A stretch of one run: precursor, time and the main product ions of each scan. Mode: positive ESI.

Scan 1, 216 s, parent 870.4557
398.1677	25
497.2359	29
498.2348	10
622.2850	12
623.2875	9
628.3281	100
629.3313	22
630.3335	14
640.2894	23
641.2906	8
721.3544	9
739.3586	32
740.3672	12
870.4522	54

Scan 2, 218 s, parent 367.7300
110.0751	29
115.0935	13
157.1338	19
162.1091	10
166.0696	13
181.1077	14
183.1512	10
207.1270	19
209.1049	16
235.1174	100
270.1908	11
284.1158	12
306.1513	33
322.1903	15

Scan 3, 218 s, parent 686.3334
136.0817	26
145.0642	26
202.0837	27
229.1544	88
303.1301	34
327.1311	58
345.1396	86
386.1625	49
440.2081	100
458.2241	61
620.3311	27
631.8290	27
679.9940	45
680.3560	61

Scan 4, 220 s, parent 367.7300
86.0998	26
110.0725	27
120.0809	7
157.1336	41
162.1033	10
166.0620	28
181.1082	13
207.1254	24
209.1025	23
235.1198	100
236.1236	16
304.1771	16
306.1528	20
350.1824	11

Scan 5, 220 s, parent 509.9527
86.1000	19
118.0892	17
120.0843	50
129.1054	68
185.0560	16
186.1248	50
201.1229	27
226.1187	27
229.1554	30
231.1004	18
279.1709	26
386.1727	32
416.2853	26
509.9523	100

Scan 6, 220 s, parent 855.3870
182.0817	9
239.1052	8
350.1342	19
368.1437	29
531.2057	42
671.8125	10
672.3257	10
736.3458	27
737.3482	9
741.3401	43
742.3452	28
764.8436	10
853.4236	9
855.3796	100

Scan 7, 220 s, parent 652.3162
202.0839	28
303.1278	37
304.1346	20
386.1671	25
404.1779	20
629.3284	100
629.8310	57
630.3322	44
640.3066	25
640.6449	19
646.3145	52
646.6491	43
647.3182	18
652.3168	65

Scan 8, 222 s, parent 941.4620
183.1509	14
211.1400	23
229.1214	12
411.2582	34
475.2470	14
503.2498	14
531.2000	31
561.2682	12
574.3263	17
738.0967	12
741.3444	100
742.3458	50
743.3497	19
941.4575	66

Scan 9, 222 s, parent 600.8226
116.0737	14
136.0791	19
229.1525	19
286.1744	100
324.7026	13
341.1834	14
382.2075	13
472.2564	18
508.7681	14
535.2734	13
569.3044	12
578.3178	16
599.3145	11
600.8161	12

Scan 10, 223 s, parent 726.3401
86.1018	5
129.1034	9
187.1674	5
215.1404	5
216.1406	5
442.2422	5
460.4317	5
535.2105	8
604.3113	5
633.0035	5
723.3401	7
724.0567	5
724.3632	5
726.3373	100

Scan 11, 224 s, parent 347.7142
110.0746	49
120.0844	11
132.1020	12
136.0798	12
178.1349	29
203.1345	8
209.1074	10
223.1542	80
233.1406	13
251.1513	100
268.1718	12
302.1574	20
344.1704	21
345.1703	11

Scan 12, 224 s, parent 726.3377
129.1039	12
213.1619	3
229.1531	4
294.1790	6
355.1588	3
373.1688	4
429.1945	3
515.2268	3
536.3148	4
698.2718	4
723.3629	3
724.0181	4
724.3811	5
726.3393	100

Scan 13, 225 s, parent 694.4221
120.0810	20
215.1416	19
223.1537	49
226.1202	27
229.1180	30
245.1846	17
251.1526	32
361.1956	38
362.2042	26
379.2070	46
380.2189	17
444.2752	16
492.2891	46
694.4246	100

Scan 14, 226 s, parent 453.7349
136.0745	24
166.0882	23
173.1287	98
185.0537	25
201.1220	24
202.0834	47
230.0769	100
235.1105	22
271.1721	22
281.1107	32
288.2074	23
343.1594	25
417.2409	40
451.2343	44

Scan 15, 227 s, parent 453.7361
86.0993	36
120.0839	31
173.1300	84
184.0728	59
185.0576	60
201.1227	57
202.0818	96
230.0763	100
271.1747	44
288.2054	67
298.1376	28
417.2452	66
451.2267	92
452.2303	38

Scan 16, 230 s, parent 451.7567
173.1299	100
174.1333	13
185.0989	5
201.1230	13
237.1346	11
254.1616	20
279.1702	5
302.1719	11
351.6988	12
352.2004	7
384.2036	10
401.2278	8
402.2328	9
449.2368	9

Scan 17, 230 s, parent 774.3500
158.0438	18
203.0659	11
231.0605	31
273.0719	17
326.1721	10
360.1025	15
388.0976	90
389.1005	22
473.1872	38
501.1822	100
502.1842	22
572.2160	63
573.2196	18
643.2534	15

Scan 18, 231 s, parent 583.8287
120.0826	34
172.1111	26
189.1230	53
200.1044	67
212.1054	39
299.1705	28
413.2114	57
436.2146	28
438.2280	27
453.2439	50
489.7685	31
498.3032	44
525.2888	43
526.2974	100

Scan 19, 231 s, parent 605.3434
129.1049	21
187.1427	18
215.1381	14
226.1199	25
243.1428	16
499.3261	12
515.2148	11
547.7783	12
556.7861	22
588.3726	15
599.3359	11
602.7983	25
603.3052	19
605.3416	100

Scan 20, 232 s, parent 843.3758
229.1609	6
269.1331	2
502.1797	2
509.1897	2
608.2576	2
746.6443	2
763.8425	2
836.6974	2
839.1488	2
839.3690	2
840.4200	2
840.5001	2
841.3488	2
843.3751	100

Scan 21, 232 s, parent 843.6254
229.1564	1
473.2528	1
530.2513	1
561.8778	1
608.2532	1
611.8068	1
778.3960	1
818.3266	1
836.6262	1
839.3723	1
839.6286	1
840.4301	1
841.3763	1
843.6235	100

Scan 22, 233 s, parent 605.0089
120.0814	10
129.1029	12
187.1423	11
203.1409	21
243.1395	12
263.1361	9
330.1335	12
499.3095	10
537.6271	10
548.2808	9
556.7784	11
602.8047	47
603.2982	42
605.0060	100

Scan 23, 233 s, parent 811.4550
155.0836	16
229.1561	12
244.1240	8
252.1335	18
294.1813	14
323.2073	12
351.2012	14
438.2305	8
567.2715	19
652.3658	14
662.3480	9
680.3583	39
681.3655	11
811.4535	100

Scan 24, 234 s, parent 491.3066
86.0999	26
102.0579	20
136.0802	14
173.1297	28
201.1229	15
203.1388	100
215.1419	26
225.1696	15
256.1274	17
263.1369	49
284.1213	54
383.2720	26
468.3640	51
486.2500	19

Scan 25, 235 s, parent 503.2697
86.0994	28
136.0753	42
169.0988	29
186.1255	24
201.1216	100
214.1197	30
230.0799	29
277.1181	27
312.1181	25
329.1480	60
397.2038	64
416.2011	26
417.2458	31
451.2298	31

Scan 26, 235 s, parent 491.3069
86.1003	36
102.0580	22
120.0833	13
155.0818	23
203.1395	59
215.1405	18
256.1293	26
263.1388	14
284.1239	100
383.2766	23
390.2407	18
468.3638	51
469.3708	13
486.2539	26

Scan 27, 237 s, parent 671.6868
120.0845	7
130.0666	5
136.0769	7
212.1388	5
263.1381	100
264.1448	11
279.1202	5
323.1737	11
408.1547	5
509.2216	4
585.3051	9
669.4024	5
669.4937	4
669.6871	4

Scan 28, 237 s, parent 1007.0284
244.1333	4
419.2105	2
539.8091	2
585.2980	2
659.3464	2
706.8221	2
722.3557	3
756.4323	2
797.3583	2
822.5334	2
843.6083	2
846.2388	2
928.9572	2
1007.0263	100

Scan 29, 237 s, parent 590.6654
120.0835	17
129.1032	22
166.0883	12
201.1260	9
215.1367	18
226.1191	17
231.0981	9
233.1658	11
263.1385	20
378.1722	9
546.3464	9
556.7825	11
585.3246	12
590.6633	100

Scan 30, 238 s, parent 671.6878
120.0825	4
159.0952	6
201.1269	3
212.1409	5
226.1176	4
263.1389	100
264.1392	19
265.1468	3
279.1096	2
295.1779	3
323.1713	6
324.1670	3
568.2734	6
585.3031	8

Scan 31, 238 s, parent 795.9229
229.1549	71
230.1555	12
263.1376	65
264.1361	7
323.1710	8
468.5608	6
553.3066	6
559.2338	11
585.2958	27
586.3088	14
609.3335	6
664.8563	8
699.2542	6
795.9227	100

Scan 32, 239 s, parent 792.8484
229.1556	100
263.1405	46
455.1646	7
469.1904	7
472.1936	7
474.2596	8
584.2169	6
585.3016	22
586.3006	7
650.8622	7
664.8558	8
699.2429	10
787.3795	8
790.8312	7

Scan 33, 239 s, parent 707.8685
86.1004	25
231.1730	30
413.2382	24
415.2515	100
416.2595	32
430.1555	25
562.3209	44
583.7806	42
584.2760	23
592.7837	27
593.2905	33
640.3215	31
640.8168	24
707.8631	90

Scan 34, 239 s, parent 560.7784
132.1045	22
213.0862	21
223.1078	100
231.1681	26
251.1021	83
252.1049	14
287.1357	37
380.1464	93
381.1462	22
398.1653	68
399.1727	13
493.2321	20
495.2296	13
497.2313	32

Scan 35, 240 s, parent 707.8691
86.1024	24
231.1693	34
298.1744	23
415.2541	100
416.2591	32
430.1542	23
562.3134	25
583.7808	47
584.2805	32
592.7846	50
640.3295	54
640.8201	58
649.8296	27
707.8708	87

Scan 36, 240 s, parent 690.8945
189.1242	45
300.1602	28
316.1519	23
436.2207	28
453.2390	26
533.3068	25
596.8381	36
609.3358	23
627.3469	58
632.3683	42
632.8597	30
641.3580	100
642.3665	32
643.3728	26

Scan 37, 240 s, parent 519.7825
120.0834	74
129.1030	20
132.1049	72
155.0842	15
215.1387	100
235.1212	52
243.1364	19
279.1712	54
301.1263	18
398.1706	42
431.2350	21
440.2397	28
459.2285	23
477.2446	20

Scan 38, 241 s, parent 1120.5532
493.2306	4
497.2332	4
628.3315	36
629.3300	7
741.4056	5
870.4581	3
890.3928	6
891.4102	4
892.3938	3
989.4500	5
990.4578	6
991.4569	3
1020.7872	3
1120.5538	100

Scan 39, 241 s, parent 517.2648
86.1001	33
120.0819	29
132.1047	79
207.1195	28
215.1397	91
216.1428	23
235.1174	100
243.1340	24
287.1320	31
293.1110	38
340.1843	22
398.1766	62
399.2599	20
459.2369	34

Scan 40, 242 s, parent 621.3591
136.0792	38
182.0916	22
215.1412	31
302.1456	27
356.2283	21
392.1697	24
434.7484	23
502.2115	23
575.6967	23
576.3397	22
594.8495	29
615.0687	32
616.8456	23
621.3637	100

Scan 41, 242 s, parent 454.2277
86.1024	25
113.0768	21
114.0554	17
120.0846	12
132.1031	30
202.0836	23
229.1546	28
230.0770	100
272.1597	28
276.1344	14
281.1143	18
315.1656	16
343.1604	85
344.1613	15

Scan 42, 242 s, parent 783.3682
183.1488	38
211.1435	54
212.1468	15
227.0993	13
241.0860	13
369.1400	100
370.1423	22
415.2309	91
416.2343	16
466.1910	50
467.1914	15
551.2787	25
552.2834	15
579.2774	31

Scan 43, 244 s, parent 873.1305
279.1323	100
280.1374	32
407.1953	12
447.2173	8
458.2380	17
459.2327	8
464.2103	9
557.3078	12
614.2939	8
641.3228	9
643.2538	8
835.4286	10
870.3958	10
873.1342	10

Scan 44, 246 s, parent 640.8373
120.0852	14
166.0870	19
261.1603	10
263.1384	100
264.1427	25
412.2577	11
450.2516	10
528.2817	13
564.2736	12
571.6609	10
585.2961	18
622.3373	10
638.3563	11
639.0289	10

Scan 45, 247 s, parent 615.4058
84.0841	18
86.1002	20
129.1051	95
130.1071	26
197.1297	31
215.1388	41
225.1245	100
242.1841	45
243.1335	95
244.1356	21
260.1953	54
356.2120	19
373.2831	22
615.4077	56

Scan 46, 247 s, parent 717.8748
182.0781	9
215.1356	9
229.1151	9
229.1555	9
263.1389	100
264.1448	14
283.1287	12
315.1687	10
360.2005	8
373.2009	7
585.2991	12
586.3093	8
614.3196	9
622.6252	8

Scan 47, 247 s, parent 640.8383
120.0870	10
159.0922	13
226.1157	10
229.1556	25
263.1390	100
263.1769	11
264.1481	16
265.1439	14
454.2533	10
470.8380	11
539.9478	10
561.5478	10
585.3111	17
625.3176	11

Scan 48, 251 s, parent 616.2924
86.1006	49
143.1199	35
150.0592	100
188.0659	19
229.1223	19
263.1373	32
286.1400	27
300.1637	19
392.1963	37
392.6960	22
456.7188	39
457.2096	28
541.7670	30
571.2264	26

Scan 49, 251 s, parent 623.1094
120.0847	75
129.1044	90
207.1115	79
230.1472	68
251.1522	86
433.9320	86
464.9065	62
563.2922	62
582.8569	80
596.9908	74
611.8473	73
620.2920	100
621.1147	73
621.3640	89

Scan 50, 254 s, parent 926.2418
341.1812	8
342.1819	4
415.2311	4
438.2483	6
535.2866	4
632.3441	14
633.3411	10
682.3643	5
779.4119	8
780.0745	4
780.4188	5
922.0067	100
923.0141	42
924.0057	15

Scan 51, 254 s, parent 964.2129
458.2367	29
459.2438	13
474.2628	14
555.2933	11
645.2624	11
650.6785	12
683.1178	11
960.2291	14
960.4824	15
960.9701	14
961.2322	17
961.4908	16
962.4567	25
964.2039	100

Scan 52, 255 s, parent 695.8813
129.1055	32
166.0843	19
240.0994	51
258.1095	72
265.1537	31
329.1821	28
357.1784	87
393.2459	25
428.2129	100
429.2173	19
506.3318	16
527.2773	28
564.3134	18
613.3398	17

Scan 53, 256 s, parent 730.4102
187.1432	100
188.1496	28
215.1383	76
216.1346	16
280.1693	13
387.1845	15
651.3549	14
721.6636	14
722.0617	15
727.3953	28
727.7280	23
728.0649	17
728.3875	29
730.4109	16

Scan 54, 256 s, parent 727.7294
101.0750	19
187.1457	100
188.1515	18
215.1384	26
216.1459	19
317.1788	16
325.1880	19
330.1675	12
436.7722	12
676.9803	11
701.1484	15
701.3751	12
722.0533	19
727.7352	56

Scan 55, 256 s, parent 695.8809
120.0831	28
129.1036	55
215.1413	18
240.1013	31
242.1848	18
258.1081	100
265.1539	27
329.1804	29
357.1758	89
358.1754	21
393.2487	38
428.2129	76
527.2875	34
528.2857	18

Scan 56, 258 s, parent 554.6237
120.0828	42
165.1027	24
201.1228	25
202.0824	46
213.0482	15
230.0764	100
276.1311	40
277.1332	19
281.1078	14
343.1615	24
344.1648	14
389.1739	20
517.3034	29
543.2718	16

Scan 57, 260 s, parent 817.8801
120.0806	21
185.0904	11
187.1458	54
215.1392	27
272.1692	20
276.1364	15
615.7844	14
685.3675	11
726.3281	11
810.6424	17
810.8979	17
813.3721	13
813.9592	10
817.8724	100

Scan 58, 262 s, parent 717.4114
118.0903	11
245.1301	13
263.1388	23
453.2432	12
588.8167	11
634.6882	14
640.0605	13
664.3410	11
681.9893	12
704.3924	11
715.3429	14
715.3773	17
715.8838	13
717.4100	100

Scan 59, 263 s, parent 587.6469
120.0851	31
169.0966	73
180.0707	26
201.1258	91
214.1187	75
243.1708	26
258.1306	29
263.1355	41
329.1443	91
397.2061	100
428.2106	32
552.3079	29
555.2966	26
587.6501	64

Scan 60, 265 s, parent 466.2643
86.1001	13
120.0863	13
132.0845	12
132.1042	22
159.0951	100
159.1120	62
160.0981	13
187.0842	14
187.1081	39
228.1344	13
272.1765	30
300.1700	14
370.1643	11
373.1870	25

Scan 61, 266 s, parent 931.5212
159.0900	24
373.1850	100
486.2699	37
543.2961	23
559.3422	31
600.3141	32
687.3425	46
745.4243	29
782.4172	60
783.4196	35
800.4338	30
927.9521	26
928.6951	19
931.5174	82

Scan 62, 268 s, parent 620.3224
182.0847	33
200.1378	39
207.1154	100
235.1093	100
258.1470	33
302.1486	100
329.1375	42
342.2101	42
415.2420	36
564.3165	98
565.3122	46
590.0151	33
605.8586	52
617.3365	37

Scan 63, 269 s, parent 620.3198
201.1223	16
207.1133	60
214.1175	12
230.0780	12
235.1081	100
236.1085	16
288.1991	16
334.1779	14
417.2383	17
419.2805	12
503.2730	17
564.3137	37
565.3138	28
620.3226	59

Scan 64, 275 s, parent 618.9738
136.0736	32
159.0895	100
235.1275	38
332.1711	33
364.1516	48
373.0756	33
386.7070	33
437.2244	32
505.2344	38
525.1718	38
557.3394	34
567.8121	33
576.8382	34
616.8765	40

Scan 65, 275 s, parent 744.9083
120.0807	11
246.0898	14
316.1617	9
434.1899	9
462.1869	9
463.1653	8
480.1980	9
591.7926	11
722.7770	8
734.3476	17
742.7499	10
742.8623	100
743.1547	12
743.3566	47

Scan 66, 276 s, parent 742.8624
104.0537	8
246.0896	27
288.2007	8
333.1204	19
417.2434	8
435.1699	7
462.1744	11
480.1906	8
551.2574	6
564.3157	14
620.3233	6
677.4052	9
734.3523	10
742.8608	100

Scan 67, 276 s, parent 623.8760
126.0591	5
156.0765	5
157.1409	6
185.1681	11
187.1449	6
199.1840	5
213.1606	5
229.1539	5
246.1338	5
247.1102	5
493.2149	5
515.8138	5
566.3315	6
622.0276	100

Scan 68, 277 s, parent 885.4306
177.0839	11
345.1432	11
363.1455	18
364.1627	10
452.7332	11
774.3624	11
796.8862	10
797.3892	15
832.4159	11
875.9456	13
876.4129	16
882.4142	10
883.8270	14
885.4263	100

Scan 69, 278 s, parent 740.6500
143.0803	27
217.1118	26
229.0668	35
235.1121	21
246.0914	100
333.1229	42
435.1679	21
462.1730	30
564.3101	70
659.0151	20
677.8352	30
716.8343	27
733.8488	39
734.3502	43

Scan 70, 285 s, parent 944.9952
173.0941	47
182.0858	53
197.0816	46
342.1831	48
498.9368	57
688.8423	49
758.2517	49
793.7739	66
796.1137	52
811.4201	53
855.8325	53
892.9962	50
941.0365	65
944.9906	100

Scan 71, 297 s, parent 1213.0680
160.9716	12
216.0844	7
275.0390	100
276.0439	9
277.0347	46
292.0611	25
347.2835	7
350.1445	6
651.2805	7
756.9523	6
922.0037	21
922.0619	7
1174.2451	6
1208.0889	6

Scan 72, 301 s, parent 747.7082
104.0555	25
218.0971	9
246.0911	55
333.1202	31
435.1686	16
462.1742	17
480.1889	10
579.2589	13
660.3558	11
703.3696	16
716.8929	12
741.7043	12
742.0339	18
747.7076	100

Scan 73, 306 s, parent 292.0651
123.0020	7
128.0643	7
129.0722	13
158.9776	100
159.9810	7
160.9746	54
161.9785	2
205.1016	3

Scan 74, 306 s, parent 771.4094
159.1106	8
235.1192	9
261.1483	10
402.7165	12
575.3752	12
587.3990	10
611.8293	10
632.2020	9
656.3384	8
678.0007	9
692.0395	9
746.3733	10
765.3998	9
771.4016	100

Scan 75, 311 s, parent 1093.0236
168.0434	20
618.2820	14
786.7869	15
851.4473	12
885.1312	22
892.4248	12
921.9387	12
925.8275	13
955.9653	17
972.5513	12
991.8420	15
1003.7539	11
1032.9343	12
1093.0299	100

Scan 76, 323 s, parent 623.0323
129.1199	21
136.0792	28
169.0984	41
171.0750	49
188.1047	73
198.0929	19
216.1057	26
347.1932	20
424.8908	18
530.5838	24
537.7024	29
552.2865	23
566.3401	19
623.0303	100

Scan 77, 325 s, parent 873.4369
175.0917	10
203.0856	12
260.1031	12
345.1939	27
373.1876	32
391.1472	7
429.2366	8
504.2274	9
618.2798	5
703.3565	7
804.4127	11
865.7622	10
871.4340	74
871.7759	100

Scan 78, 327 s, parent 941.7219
191.0653	59
332.1580	54
349.1600	52
358.1413	54
366.1378	64
405.2038	73
484.7471	53
555.2839	54
618.6146	58
703.9438	73
823.6942	52
917.2586	100
927.4453	54
928.4653	94

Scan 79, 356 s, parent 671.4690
87.1036	10
129.1044	52
130.1040	15
159.0944	11
186.1258	100
187.1287	23
197.1666	25
215.1429	14
404.2454	10
435.3342	12
548.4127	11
566.4286	30
653.4614	12
671.4672	54

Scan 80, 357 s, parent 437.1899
121.0932	9
135.0014	10
158.9756	16
190.9653	13
223.9657	19
276.0509	8
297.2366	9
302.9993	10
313.1884	8
319.1889	8
335.2235	7
338.0198	8
341.1853	8
437.1940	100

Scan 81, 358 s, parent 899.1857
203.1194	9
229.1565	100
230.1568	16
243.1678	9
438.2047	10
440.7597	9
454.1762	9
481.2973	17
487.2251	20
698.4055	9
735.4023	12
849.4440	10
851.1559	11
868.4904	9

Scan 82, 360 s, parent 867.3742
98.9927	4
129.0650	4
263.0800	4
348.6966	4
366.1343	4
437.1948	5
438.1930	4
448.7378	4
453.1665	100
454.1673	13
455.1674	13
604.5376	5
605.5519	8
606.5404	6

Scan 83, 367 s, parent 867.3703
104.0556	5
119.0974	6
125.1374	6
159.1055	6
295.1125	6
424.7872	7
453.1666	100
454.1666	33
537.2940	6
603.5320	15
604.5417	6
605.5524	14
607.5823	5
765.2874	6

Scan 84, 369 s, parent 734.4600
110.0751	5
184.0752	38
280.2667	8
339.2974	5
340.2915	8
342.9013	5
437.1894	100
438.2016	12
439.2031	11
455.2258	5
456.7505	5
513.0017	5
591.5501	5
665.1984	6

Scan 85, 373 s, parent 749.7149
184.0733	100
193.1928	11
249.1562	40
277.1489	17
348.1919	14
361.2690	25
362.2773	21
363.2811	23
390.2701	12
605.5522	53
606.5519	36
729.0139	13
746.5989	50
747.6080	20

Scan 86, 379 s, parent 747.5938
97.1057	3
164.0094	2
184.0741	100
185.0757	5
247.2404	5
265.2528	3
361.2781	7
362.2758	3
437.1834	3
603.5342	17
604.5369	5
605.5457	31
606.5582	14
607.5569	4

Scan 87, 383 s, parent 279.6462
98.9904	11
104.1079	11
112.9925	15
125.0021	33
137.0031	15
149.0166	15
162.9506	22
181.0260	17
183.0200	12
184.0740	100
185.0749	31
190.9672	25
216.9754	13
241.1036	22

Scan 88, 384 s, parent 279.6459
86.0994	12
104.1090	16
125.0024	56
146.9947	10
162.9472	10
165.0075	10
181.0261	18
184.0726	100
185.0828	11
190.9594	22
198.9686	17
216.9803	18
228.9794	12
240.0995	46

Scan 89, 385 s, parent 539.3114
86.0988	5
104.1119	4
146.9838	37
164.9951	3
184.0723	8
240.0967	6
337.2721	43
338.2760	7
359.2545	10
371.1830	3
483.2463	100
484.2529	5
509.7860	5
539.3119	17

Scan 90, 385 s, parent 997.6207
125.0041	5
184.0734	52
229.1343	4
361.2647	4
483.2436	6
494.3163	5
499.3145	4
502.3195	7
520.3342	100
521.3394	29
522.3329	11
525.0569	4
542.3195	31
543.3226	8

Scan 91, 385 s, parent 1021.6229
104.1097	2
184.0740	38
185.0768	3
520.3358	100
521.3417	24
522.3406	7
542.3179	7
543.3217	5

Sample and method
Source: Homo sapiens
Mass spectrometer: maXis
Preparation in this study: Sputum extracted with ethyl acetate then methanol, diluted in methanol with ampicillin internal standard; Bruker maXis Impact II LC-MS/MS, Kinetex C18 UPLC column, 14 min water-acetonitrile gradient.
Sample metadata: method: Bruker maXis Impact II, C18 reversed-phase LC-MS/MS; material: sputum; extract: ethyl acetate and methanol; clinical group: cystic fibrosis
Data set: Longitudinal CF Sputum Samples
Tags: Cystic Fibrosis
MassIVE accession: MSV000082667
